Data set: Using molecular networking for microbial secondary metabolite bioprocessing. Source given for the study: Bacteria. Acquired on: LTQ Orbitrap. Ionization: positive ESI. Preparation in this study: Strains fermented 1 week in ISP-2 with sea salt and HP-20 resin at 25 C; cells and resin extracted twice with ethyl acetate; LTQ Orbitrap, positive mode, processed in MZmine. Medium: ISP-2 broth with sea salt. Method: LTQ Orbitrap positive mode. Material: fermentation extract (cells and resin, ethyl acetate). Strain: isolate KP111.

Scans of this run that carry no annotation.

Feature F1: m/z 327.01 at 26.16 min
98.9843:8 174.9923:33 204.2413:8 251.0002:100 273.8183:11

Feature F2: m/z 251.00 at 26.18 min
98.9844:77 174.9923:100 204.1555:5 204.2398:27

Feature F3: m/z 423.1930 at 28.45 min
133.0650:23 204.2352:10 239.1489:4 279.1744:100 280.1777:16 301.1563:39 302.1603:6 319.1673:6

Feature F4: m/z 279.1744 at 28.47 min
133.0650:100 134.0681:5 173.0965:5 199.0340:5 199.0468:4 204.2377:22 251.9044:4 264.1042:5 273.8184:31

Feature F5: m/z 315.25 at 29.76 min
185.1169:14 203.1272:43 259.1897:100

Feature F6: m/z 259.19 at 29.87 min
147.9530:2 159.1117:2 185.1170:11 187.1009:2 189.0802:2 203.1275:36 204.1571:3 204.2410:14 219.7731:2 221.2485:1 228.9084:2 241.1780:2 256.8499:2 259.1898:100

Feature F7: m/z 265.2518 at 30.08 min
95.0855:5 135.1166:7 149.1325:7 163.1479:7 177.1634:7 191.1793:5 204.2383:12 247.2415:100

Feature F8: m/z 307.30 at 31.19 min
80.9604:4 115.8865:4 137.0378:4 149.1333:6 158.8516:5 186.2096:5 191.1792:11 194.0168:4 204.1608:6 204.2459:34 207.2632:4 227.0037:4 233.2267:8 251.8977:6 257.2042:5 271.7505:5 271.7849:5 272.1819:4 272.2267:6 272.2439:6 272.3035:5 272.3197:8 272.3370:7 272.7592:4 273.8171:11 284.0775:8 289.2882:100

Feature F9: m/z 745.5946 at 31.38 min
199.0424:5 204.1632:5 204.2470:21 251.9166:4 264.1039:5 273.8172:27 284.0776:6 329.0316:5 489.3538:100 490.3570:22 573.4836:28 574.4892:8 644.9031:5

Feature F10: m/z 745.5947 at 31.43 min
204.1613:4 204.2465:19 273.8175:24 284.0771:4 489.3538:100 490.3573:26 551.5001:8 573.4839:32 574.4869:6 644.9079:7 651.9547:4

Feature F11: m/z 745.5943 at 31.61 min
204.1589:4 204.2438:19 273.8174:25 284.0790:5 489.3537:100 490.3572:20 551.5029:6 573.4833:31 574.4864:9 644.8759:4

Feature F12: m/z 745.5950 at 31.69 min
204.2447:18 273.8174:23 489.3537:100 490.3574:26 551.5007:6 573.4839:28 574.4894:9 644.8843:4
